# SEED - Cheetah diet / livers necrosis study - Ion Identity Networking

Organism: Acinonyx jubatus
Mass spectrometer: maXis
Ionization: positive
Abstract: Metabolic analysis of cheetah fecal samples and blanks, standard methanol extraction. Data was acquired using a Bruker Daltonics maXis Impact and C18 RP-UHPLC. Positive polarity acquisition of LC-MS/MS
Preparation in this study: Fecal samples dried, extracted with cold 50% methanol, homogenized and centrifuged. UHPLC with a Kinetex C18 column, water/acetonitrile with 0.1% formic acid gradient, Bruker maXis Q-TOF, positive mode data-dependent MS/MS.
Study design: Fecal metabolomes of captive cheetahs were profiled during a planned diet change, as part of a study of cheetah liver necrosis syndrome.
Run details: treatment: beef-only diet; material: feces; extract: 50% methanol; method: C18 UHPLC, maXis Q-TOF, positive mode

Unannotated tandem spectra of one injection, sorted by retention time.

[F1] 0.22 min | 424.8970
(169.9867, 1.000)
(134.0192, 0.792)
(244.0794, 0.628)
(164.9234, 0.354)
(90.9772, 0.229)
(148.0318, 0.207)
(162.0508, 0.189)
(220.9329, 0.151)
(256.9344, 0.139)
(206.9565, 0.136)
(219.0841, 0.119)
(140.0669, 0.102)
(176.0397, 0.099)
(234.9536, 0.096)

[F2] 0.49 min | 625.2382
(622.0294, 1.000)
(623.0328, 0.301)
(540.0063, 0.106)
(477.9897, 0.049)
(558.0182, 0.040)
(263.1064, 0.030)
(393.9712, 0.029)
(455.9887, 0.028)
(376.1546, 0.028)
(463.1871, 0.027)
(475.9991, 0.024)
(541.0089, 0.024)
(201.0875, 0.023)
(331.9525, 0.020)

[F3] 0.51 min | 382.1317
(152.0564, 1.000)
(382.1292, 0.246)
(268.1050, 0.125)
(238.0892, 0.121)
(220.0754, 0.119)
(229.0836, 0.090)
(235.0847, 0.080)
(340.0821, 0.075)
(316.1100, 0.064)
(117.0544, 0.061)
(188.0616, 0.059)
(215.0942, 0.058)
(376.1052, 0.057)
(129.1022, 0.055)

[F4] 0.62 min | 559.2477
(476.2244, 1.000)
(344.1821, 0.923)
(231.1351, 0.520)
(133.0499, 0.309)
(477.2305, 0.280)
(345.1863, 0.227)
(115.0412, 0.188)
(173.0930, 0.132)
(157.0506, 0.130)
(97.0274, 0.108)
(201.0869, 0.106)
(127.0386, 0.104)
(223.1089, 0.103)
(232.1395, 0.099)

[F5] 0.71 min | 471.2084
(223.0720, 1.000)
(195.0768, 0.668)
(224.0736, 0.184)
(132.0665, 0.132)
(322.1401, 0.056)
(232.1468, 0.054)
(196.0787, 0.053)
(294.1440, 0.047)
(161.0715, 0.041)
(213.0965, 0.033)
(166.0512, 0.032)
(133.0746, 0.031)
(260.1422, 0.028)
(295.1482, 0.027)

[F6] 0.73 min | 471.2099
(223.0715, 1.000)
(195.0765, 0.752)
(132.0652, 0.205)
(224.0737, 0.167)
(294.1442, 0.130)
(196.0827, 0.085)
(322.1411, 0.073)
(232.1433, 0.067)
(295.1489, 0.045)
(179.0810, 0.039)
(161.0705, 0.039)
(122.0583, 0.031)
(133.0682, 0.027)

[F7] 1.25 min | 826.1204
(622.0293, 1.000)
(188.0702, 0.347)
(205.0979, 0.198)
(623.0339, 0.140)
(189.0718, 0.038)
(206.1019, 0.034)
(624.0430, 0.028)
(249.0583, 0.022)

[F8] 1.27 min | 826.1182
(622.0299, 1.000)
(188.0701, 0.364)
(623.0357, 0.188)
(205.0997, 0.179)
(249.0585, 0.033)
(621.9200, 0.030)
(189.0720, 0.029)

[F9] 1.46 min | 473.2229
(223.0708, 1.000)
(195.0771, 0.605)
(116.0715, 0.145)
(224.0733, 0.130)
(322.1395, 0.113)
(294.1433, 0.102)
(196.0783, 0.100)
(232.1445, 0.078)
(166.0502, 0.053)
(179.0763, 0.049)
(70.0667, 0.048)
(213.0875, 0.047)
(161.0753, 0.036)
(225.0753, 0.035)

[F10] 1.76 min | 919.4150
(919.4198, 1.000)
(265.0962, 0.277)

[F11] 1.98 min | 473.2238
(223.0719, 1.000)
(195.0759, 0.585)
(116.0725, 0.132)
(322.1435, 0.124)
(196.0804, 0.105)
(224.0747, 0.102)
(294.1407, 0.094)
(86.0989, 0.032)
(189.0894, 0.029)
(197.0852, 0.029)

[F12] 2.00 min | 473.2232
(223.0717, 1.000)
(195.0771, 0.728)
(224.0733, 0.197)
(116.0716, 0.122)
(322.1425, 0.119)
(196.0805, 0.086)
(294.1448, 0.058)
(70.0658, 0.048)
(151.0846, 0.036)

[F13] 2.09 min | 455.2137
(223.0714, 1.000)
(195.0759, 0.689)
(116.0706, 0.139)
(224.0749, 0.128)
(196.0786, 0.073)
(322.1378, 0.072)
(294.1448, 0.066)
(166.0490, 0.041)
(232.1460, 0.038)
(117.0743, 0.030)
(149.0701, 0.027)
(213.0876, 0.024)
(185.0926, 0.021)

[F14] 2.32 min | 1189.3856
(265.0925, 1.000)
(397.1347, 0.254)
(529.1743, 0.141)
(247.0814, 0.140)
(133.0495, 0.114)
(266.0968, 0.106)
(662.2157, 0.058)
(211.0590, 0.041)
(229.0688, 0.040)
(361.1085, 0.032)
(530.1813, 0.031)
(127.0400, 0.031)
(398.1414, 0.030)

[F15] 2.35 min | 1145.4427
(215.1401, 1.000)
(531.2780, 0.906)
(663.3189, 0.418)
(317.1464, 0.235)
(532.2808, 0.234)
(1145.4425, 0.203)
(825.3771, 0.167)
(513.2709, 0.147)
(265.0894, 0.107)
(216.1457, 0.099)
(533.3023, 0.091)
(449.1862, 0.067)
(289.1490, 0.061)
(216.1013, 0.054)

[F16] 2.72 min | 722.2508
(177.0548, 1.000)
(309.0977, 0.405)
(178.0568, 0.115)
(215.1381, 0.100)
(441.1440, 0.100)
(133.0491, 0.086)
(310.1043, 0.077)
(144.0649, 0.073)
(273.0773, 0.070)
(138.0574, 0.067)
(204.0879, 0.051)
(126.0549, 0.047)
(203.0999, 0.043)
(442.1419, 0.042)

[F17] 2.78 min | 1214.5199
(1214.5159, 1.000)
(1082.4607, 0.247)
(204.0844, 0.177)
(950.4285, 0.169)
(1083.4786, 0.140)
(186.0742, 0.122)
(133.0485, 0.093)
(265.0901, 0.088)
(690.3225, 0.077)
(205.0900, 0.070)
(822.3422, 0.069)
(126.0542, 0.067)
(366.1389, 0.059)
(375.1551, 0.057)

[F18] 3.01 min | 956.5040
(956.5019, 1.000)
(770.4015, 0.775)
(399.2257, 0.483)
(459.2206, 0.468)
(752.4001, 0.393)
(187.1082, 0.388)
(771.4036, 0.388)
(177.0543, 0.283)
(498.2855, 0.270)
(626.3532, 0.225)
(273.1189, 0.210)
(286.1411, 0.190)
(753.3942, 0.188)
(671.3381, 0.148)

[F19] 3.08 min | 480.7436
(173.1297, 1.000)
(155.0818, 0.958)
(177.0537, 0.870)
(70.0655, 0.674)
(116.0701, 0.659)
(120.0797, 0.651)
(129.1028, 0.636)
(156.0747, 0.559)
(173.0929, 0.502)
(209.1274, 0.479)
(213.0942, 0.479)
(86.0963, 0.425)
(191.1194, 0.414)
(82.0663, 0.402)

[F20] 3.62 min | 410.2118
(172.1154, 1.000)
(217.1380, 0.803)
(329.0649, 0.135)
(104.0520, 0.126)
(120.0805, 0.102)
(173.1195, 0.101)
(86.0981, 0.098)
(143.1166, 0.072)
(166.0879, 0.067)
(218.1416, 0.062)
(180.1032, 0.049)
(245.1264, 0.047)
(285.0849, 0.045)
(169.1305, 0.041)

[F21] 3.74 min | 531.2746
(505.1776, 1.000)
(487.1657, 0.614)
(506.1775, 0.419)
(488.1723, 0.305)
(507.1773, 0.242)
(213.0980, 0.160)
(310.1533, 0.140)
(126.0229, 0.116)
(287.1388, 0.107)
(159.0940, 0.098)
(523.1940, 0.095)
(70.0653, 0.086)
(196.9467, 0.078)
(255.2118, 0.078)

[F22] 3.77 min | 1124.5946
(700.3249, 1.000)
(1124.5918, 0.989)
(215.1395, 0.789)
(683.2983, 0.679)
(425.2769, 0.667)
(701.3313, 0.400)
(910.4590, 0.387)
(911.4602, 0.238)
(684.3066, 0.225)
(426.2809, 0.147)
(666.2705, 0.147)
(584.2319, 0.142)
(672.3352, 0.123)
(524.3409, 0.121)

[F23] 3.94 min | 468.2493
(344.1732, 1.000)
(345.1771, 0.258)
(285.1597, 0.227)
(343.1660, 0.181)
(468.2489, 0.070)
(286.1646, 0.047)
(271.1462, 0.045)
(225.1423, 0.031)
(283.1457, 0.030)
(346.1766, 0.028)
(120.0809, 0.027)
(156.0766, 0.025)
(211.1242, 0.023)
(126.0221, 0.021)

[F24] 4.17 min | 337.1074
(125.0835, 1.000)
(126.0913, 0.832)
(124.0748, 0.776)
(110.0623, 0.387)
(291.0817, 0.151)
(310.0960, 0.140)
(169.0623, 0.133)
(200.0669, 0.125)
(274.2129, 0.123)
(145.0490, 0.115)
(262.1013, 0.104)
(127.0959, 0.103)
(258.1169, 0.097)
(315.1460, 0.097)

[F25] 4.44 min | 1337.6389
(169.0511, 1.000)
(439.3575, 0.998)
(247.0804, 0.981)
(457.3690, 0.628)
(187.0598, 0.574)
(421.3466, 0.475)
(109.0300, 0.380)
(440.3613, 0.291)
(127.0412, 0.235)
(458.3708, 0.208)
(422.3486, 0.190)
(423.3582, 0.159)
(147.0652, 0.152)
(379.1253, 0.152)

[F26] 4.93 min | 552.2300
(413.2369, 1.000)
(411.2200, 0.856)
(393.2123, 0.830)
(395.2257, 0.694)
(493.1944, 0.635)
(511.2017, 0.623)
(509.1896, 0.542)
(429.2344, 0.434)
(527.1961, 0.360)
(491.1772, 0.296)
(396.2319, 0.273)
(412.2245, 0.239)
(394.2153, 0.239)
(431.2473, 0.236)

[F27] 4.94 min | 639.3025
(429.1654, 1.000)
(301.1538, 0.875)
(431.1801, 0.676)
(516.2344, 0.620)
(639.3013, 0.317)
(430.1721, 0.265)
(432.1852, 0.236)
(329.1501, 0.202)
(517.2402, 0.194)
(413.1702, 0.177)
(223.1078, 0.146)
(302.1571, 0.128)
(401.1690, 0.118)
(303.1313, 0.108)

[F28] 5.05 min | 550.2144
(527.1969, 1.000)
(447.2430, 0.931)
(429.2315, 0.688)
(411.2198, 0.517)
(509.1874, 0.514)
(528.2006, 0.271)
(448.2480, 0.253)
(413.2359, 0.246)
(430.2339, 0.211)
(511.2029, 0.194)
(510.1950, 0.180)
(529.2141, 0.164)
(431.2458, 0.151)
(412.2218, 0.115)

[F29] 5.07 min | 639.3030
(301.1546, 1.000)
(431.1812, 0.315)
(302.1602, 0.235)
(429.1645, 0.061)
(432.1896, 0.060)
(413.1653, 0.050)
(639.2966, 0.045)
(521.2740, 0.038)
(603.2811, 0.031)
(503.2703, 0.028)
(414.1789, 0.026)
(371.1645, 0.024)
(561.2841, 0.023)
(303.1606, 0.022)

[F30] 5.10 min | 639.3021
(301.1544, 1.000)
(431.1779, 0.339)
(302.1583, 0.227)
(432.1823, 0.113)
(413.1719, 0.083)
(371.1653, 0.073)
(538.2498, 0.067)
(639.2977, 0.049)
(303.1599, 0.048)
(603.2855, 0.041)
(301.0925, 0.037)
(503.2751, 0.036)
(269.1266, 0.032)
(579.2753, 0.032)
